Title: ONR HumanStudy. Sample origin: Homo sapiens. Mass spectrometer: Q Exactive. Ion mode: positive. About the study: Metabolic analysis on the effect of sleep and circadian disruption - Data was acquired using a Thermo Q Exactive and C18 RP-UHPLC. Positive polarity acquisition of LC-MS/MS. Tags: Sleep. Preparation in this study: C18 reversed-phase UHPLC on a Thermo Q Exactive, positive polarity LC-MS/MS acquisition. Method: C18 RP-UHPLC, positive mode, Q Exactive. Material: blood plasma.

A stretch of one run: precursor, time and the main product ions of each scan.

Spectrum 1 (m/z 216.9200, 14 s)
	80.9478 100
	90.9765 36
	82.9448 23

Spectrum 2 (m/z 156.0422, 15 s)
	156.0419 100
	74.0965 19
	130.0629 12
	110.0712 7
	96.9685 1
	98.9189 1
	112.0522 1
	96.9217 1
	75.0998 1

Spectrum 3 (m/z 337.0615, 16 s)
	96.9217 100
	337.0609 98
	80.9479 53
	82.9449 41
	204.0242 25
	140.0682 17
	279.0553 15
	132.0032 14
	90.9765 13
	203.0765 13

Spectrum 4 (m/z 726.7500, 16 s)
	112.8956 100
	96.9216 60
	114.8931 45
	98.9188 18
	80.9486 18
	191.0430 13
	207.0143 8
	403.0074 8
	232.9003 8
	222.8680 6

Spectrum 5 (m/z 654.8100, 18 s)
	112.8956 100
	403.0071 99
	114.8930 49
	96.9217 43
	315.0798 38
	98.9191 25
	191.0401 23
	203.0551 15
	80.9485 15
	404.0157 13

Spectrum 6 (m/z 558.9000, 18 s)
	403.0075 100
	96.9217 34
	112.8957 32
	80.9479 30
	381.0169 26
	135.0029 26
	404.0115 22
	164.9305 20
	337.0625 19
	462.9634 17

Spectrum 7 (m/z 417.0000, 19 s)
	381.0254 100
	199.9907 27
	382.0284 12
	255.0322 9
	359.0434 9
	323.0193 7
	337.0351 6
	269.0475 5

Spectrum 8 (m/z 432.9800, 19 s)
	396.9987 100
	337.0609 31
	398.0023 12
	135.0031 7
	359.0432 6
	398.9983 6
	80.9479 5

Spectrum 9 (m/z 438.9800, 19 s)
	403.0074 100
	381.0237 12
	154.9691 11
	404.0105 10
	160.0603 10
	293.0969 6
	258.9792 4
	199.9905 4

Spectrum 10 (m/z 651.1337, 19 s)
	315.0789 100
	359.0432 46
	316.0822 12
	269.0477 6
	360.0465 6

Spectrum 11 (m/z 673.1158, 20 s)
	337.0612 100
	315.0788 65
	381.0253 38
	338.0646 12
	316.0822 9
	204.0243 8
	199.9906 7
	673.1161 5
	382.0288 5
	359.0434 4

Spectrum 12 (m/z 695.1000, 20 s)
	359.0434 100
	315.0792 61
	337.0613 51
	269.0479 24
	403.0076 23
	360.0471 14
	204.0244 12
	695.0977 11
	199.9936 9
	287.0582 8

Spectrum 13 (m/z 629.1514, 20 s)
	337.0609 100
	315.0786 14
	338.0640 13
	204.0242 7

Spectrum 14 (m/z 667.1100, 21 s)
	375.0149 100
	315.0786 53
	331.0529 18
	376.0180 12
	316.0824 6
	377.0167 5
	353.0345 4

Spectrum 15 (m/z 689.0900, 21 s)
	315.0787 100
	353.0353 91
	396.9975 30
	354.0397 12
	316.0819 11
	337.0601 9
	355.0405 5
	182.0452 4

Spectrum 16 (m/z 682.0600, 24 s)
	315.0788 100
	316.0828 12
	390.9832 10
	389.9792 5

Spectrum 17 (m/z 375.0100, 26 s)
	375.0137 100
	80.9487 15
	331.0497 13
	285.0267 12
	166.0890 4
	287.0573 4
	218.9370 4
	120.0818 4
	82.9453 3
	276.9796 3

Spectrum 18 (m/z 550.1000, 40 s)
	188.0705 100
	205.0972 37
	146.0602 14
	189.0739 13
	302.0185 9
	346.0157 6
	112.1005 5
	347.0206 5
	206.1033 4

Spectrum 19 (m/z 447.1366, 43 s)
	261.0543 100
	279.0648 44
	447.1423 19
	217.0674 14
	188.0734 13
	262.0613 13
	235.0773 6
	402.1186 5
	316.0632 5
	430.1118 5

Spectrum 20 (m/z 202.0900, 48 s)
	184.0757 100
	202.0863 53
	60.0448 41
	185.0790 15
	156.0829 14
	84.9598 7
	102.0923 5
	81.0342 4
	139.9841 4

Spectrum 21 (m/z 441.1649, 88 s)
	395.1588 100
	396.1702 20
	321.1267 20
	385.0089 6
	395.3224 4

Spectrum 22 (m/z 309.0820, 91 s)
	309.0816 100
	130.0515 31
	286.9266 30
	265.0950 23
	173.0306 20
	191.0422 10
	291.0757 9
	263.9090 8
	91.0701 7
	264.1666 7

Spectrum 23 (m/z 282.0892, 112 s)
	206.0389 100
	124.0869 63
	158.0066 43
	282.0891 41
	108.0443 27
	207.0425 22
	125.0906 17
	205.0469 14
	92.0494 10
	159.0104 10

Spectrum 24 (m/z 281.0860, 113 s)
	206.0389 100
	281.0863 92
	124.0870 86
	205.0468 69
	204.0437 67
	108.0443 44
	158.0065 43
	125.0907 34
	156.0113 31
	157.0148 28

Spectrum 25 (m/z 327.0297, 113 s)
	262.9890 100
	199.0279 88
	280.9994 82
	181.0171 43
	286.0051 19
	244.9784 13
	217.0385 13
	304.0150 12
	263.9914 10
	282.0021 8

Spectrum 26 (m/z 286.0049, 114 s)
	199.0280 100
	262.9891 80
	280.9995 53
	181.0172 42
	217.0417 16
	200.0349 10
	244.9826 10
	263.9957 8
	282.0072 6
	184.0067 6

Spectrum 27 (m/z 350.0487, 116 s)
	262.9891 100
	280.9994 96
	199.0279 71
	181.0171 32
	286.0048 22
	304.0151 16
	263.9919 12
	244.9786 12
	217.0416 10
	282.0074 9

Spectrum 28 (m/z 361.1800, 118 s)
	361.1827 100
	329.1491 52
	241.0962 35
	256.1194 33
	232.9884 17
	203.0845 16
	330.1579 8
	256.0982 6
	149.0248 6
	70.0656 5

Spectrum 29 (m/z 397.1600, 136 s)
	397.1595 100
	361.1824 4
	113.0222 1

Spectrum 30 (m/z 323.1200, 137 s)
	323.1215 100
	182.0829 4
	282.9097 4
	50.9897 3
	78.0150 3

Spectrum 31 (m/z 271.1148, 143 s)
	271.1144 100
	85.0291 1

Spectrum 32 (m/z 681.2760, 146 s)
	152.0706 100
	429.1646 87
	285.1225 75
	267.1121 36
	224.1104 25
	430.1693 23
	286.1273 20
	284.1322 17
	266.1214 15
	411.1610 13

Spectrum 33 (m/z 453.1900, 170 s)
	453.1855 100
	255.8606 8
	215.8925 8
	155.9388 6
	69.9248 6
	56.9642 5
	52.0687 5

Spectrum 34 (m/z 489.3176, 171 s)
	102.0912 100
	123.1183 18
	453.1927 10
	81.0704 8
	381.1484 5
	330.7766 5
	99.9927 4

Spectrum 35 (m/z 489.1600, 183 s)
	489.1631 100
	91.9271 6
	439.2184 4
	95.9187 3

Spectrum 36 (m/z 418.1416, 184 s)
	418.1378 100
	299.1434 87
	226.0930 79
	331.1155 75
	170.0293 70
	337.2093 27
	86.0973 25
	340.1700 24
	319.2001 24
	332.2088 20

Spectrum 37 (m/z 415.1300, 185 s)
	415.1264 100
	375.8594 13
	299.1430 7
	170.0289 7
	347.8604 5
	196.1490 5
	344.7271 3
	89.0601 3
	365.8765 3
	226.0936 3

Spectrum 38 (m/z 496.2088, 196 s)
	303.1333 100
	285.1221 61
	243.1136 43
	255.1166 29
	301.1226 24
	166.0880 12
	286.1302 12
	194.0842 10
	184.0756 9
	225.0806 8

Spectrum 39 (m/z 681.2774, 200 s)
	299.1377 100
	429.1664 36
	300.1471 25
	152.0720 19
	430.1768 9
	299.1073 8
	205.0990 8
	506.0752 6
	425.0044 5
	100.9405 5

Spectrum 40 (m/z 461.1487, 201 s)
	415.1428 100
	341.1063 32
	416.1463 26
	131.0033 8
	342.1152 7

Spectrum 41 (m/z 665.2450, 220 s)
	188.0706 100
	315.1379 95
	315.1008 72
	233.0916 44
	333.1078 22
	316.1414 19
	269.0956 16
	205.0970 13
	189.0746 12
	291.0962 12

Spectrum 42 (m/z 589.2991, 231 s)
	589.2973 100
	89.0601 10
	199.0231 7
	121.1017 6

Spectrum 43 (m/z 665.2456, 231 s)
	315.1010 100
	188.0704 98
	315.1379 95
	233.0917 46
	511.1982 27
	205.1003 25
	333.1134 24
	443.1526 23
	529.2195 23
	316.1048 22

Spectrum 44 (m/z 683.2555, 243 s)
	315.0969 100
	333.1433 40
	511.2003 38
	188.0706 36
	190.0872 35
	172.0779 26
	317.1169 26
	529.2180 24
	315.1348 21
	229.0999 21

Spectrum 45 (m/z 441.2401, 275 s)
	395.2324 100
	159.0937 69
	188.0707 35
	396.2361 33
	195.1385 15
	130.0668 11
	160.0966 8
	109.1019 7
	205.0995 5
	149.1339 4

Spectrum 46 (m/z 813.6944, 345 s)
	184.0734 100
	86.0964 11
	185.0769 11
	124.9999 4

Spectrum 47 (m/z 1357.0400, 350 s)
	184.0734 100
	146.9818 67
	86.0964 31
	185.0770 12
	780.5633 5
	781.5674 5
	597.4967 4

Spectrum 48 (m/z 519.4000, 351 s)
	239.1615 100
	240.1648 14
	303.2285 14
	502.4989 9
	519.4025 8
	184.0733 8
	104.1070 8
	280.2625 5
	239.1386 5

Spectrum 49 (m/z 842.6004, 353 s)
	184.0733 100
	86.0964 41
	146.9817 38
	185.0789 4
	95.0861 4

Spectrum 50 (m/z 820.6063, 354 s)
	184.0734 100
	86.0964 18
	146.9818 13
	185.0769 6

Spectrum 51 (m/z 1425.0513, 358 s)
	146.9818 100
	86.0965 63
	645.4948 11
	184.0758 9
	646.4901 6
	647.5092 5
	57.0706 4
	81.0706 4

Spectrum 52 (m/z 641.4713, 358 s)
	361.2324 100
	641.4735 20
	362.2352 18

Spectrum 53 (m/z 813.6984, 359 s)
	184.0734 100
	86.0964 12
	185.0770 10
	124.9999 5

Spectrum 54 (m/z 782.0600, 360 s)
	184.0734 100
	146.9818 24
	86.0964 20
	124.9999 5
	185.0769 4

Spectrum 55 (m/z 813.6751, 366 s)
	184.0734 100
	86.0964 11
	185.0769 10
	124.9999 4

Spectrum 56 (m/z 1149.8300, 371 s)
	184.0734 100
	146.9818 26
	86.0973 23
	185.0793 7
	125.0014 5

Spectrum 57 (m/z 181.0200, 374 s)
	116.9719 100
	139.9880 75
	118.9674 17
	140.9962 14
	141.9834 8
	98.9624 8
	113.9637 7
	57.9352 4
	148.9636 4

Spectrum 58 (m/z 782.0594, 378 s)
	184.0734 100
	146.9818 40
	86.0964 25
	124.9999 5
	185.0770 4

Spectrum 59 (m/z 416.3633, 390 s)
	151.0754 100
	416.3648 74
	150.0690 28
	191.1095 25
	152.0835 7
	292.2376 5
	177.9768 4
	70.9488 4
	277.2446 4
	142.9862 4

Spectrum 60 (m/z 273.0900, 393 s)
	273.0935 100
	150.1033 2
	270.3224 2
	144.1624 1
	87.1019 1

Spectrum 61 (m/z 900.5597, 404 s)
	146.9818 100
	86.0964 53
	184.0760 23
	649.5292 17
	81.0704 5
	95.0860 4
	71.0862 4
	57.0708 4

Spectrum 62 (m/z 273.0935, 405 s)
	273.0936 100
	150.1039 2
	201.1678 1
	144.0951 1
	76.9445 1

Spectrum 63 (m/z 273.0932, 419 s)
	273.0935 100
	150.1041 2
	57.8949 1
	177.9740 1
	60.9113 1

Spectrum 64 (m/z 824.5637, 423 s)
	184.0733 100
	86.0963 35
	146.9817 28
	162.9576 12

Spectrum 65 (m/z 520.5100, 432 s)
	502.4991 100
	520.5165 91
	280.2625 86
	503.5023 56
	67.0549 51
	184.0757 42
	69.0706 42
	83.0862 39
	95.0862 33
	81.0705 32

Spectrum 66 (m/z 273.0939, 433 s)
	273.0937 100
	150.1043 2
	253.8714 1
	137.1352 1
	89.0765 1

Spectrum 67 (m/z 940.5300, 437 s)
	146.9836 100
	86.0973 54
	621.4951 13
	622.4967 5
	623.5073 5
	95.0863 4

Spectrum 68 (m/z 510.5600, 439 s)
	510.5605 100
	71.0862 11
	133.0868 9
	57.0705 9
	492.5592 8
	85.1017 7
	342.7299 6
	229.2580 6
	90.9503 5
	78.9129 5

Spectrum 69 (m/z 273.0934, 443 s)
	273.0936 100
	150.1036 2

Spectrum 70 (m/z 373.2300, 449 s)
	327.2274 100
	90.9766 79
	328.2346 31
	373.2351 14
	291.9925 8
	344.8792 8
	277.7106 7
	67.0539 5

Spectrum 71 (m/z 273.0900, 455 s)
	273.0938 100
	150.1039 2
	145.1021 1
	152.1601 1
	185.0093 1
	86.8717 1
	60.9916 1
	82.9344 1

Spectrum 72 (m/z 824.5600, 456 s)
	184.0734 100
	86.0965 38
	146.9819 32
	162.9580 9
	185.0789 5

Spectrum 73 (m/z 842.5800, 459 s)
	184.0734 100
	146.9817 46
	86.0964 39
	95.0863 5
	185.0792 4

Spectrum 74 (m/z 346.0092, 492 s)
	112.0994 100
	302.0239 31
	217.0302 22
	70.0657 10
	322.8645 8
	132.9469 8
	243.0086 7
	72.9375 6
	157.0069 6
	162.0094 5

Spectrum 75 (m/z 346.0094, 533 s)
	112.0994 100
	302.0242 40
	172.0308 13
	230.0016 10
	312.7889 9
	185.9195 8
	105.0334 7
	116.9513 7
	80.9918 7
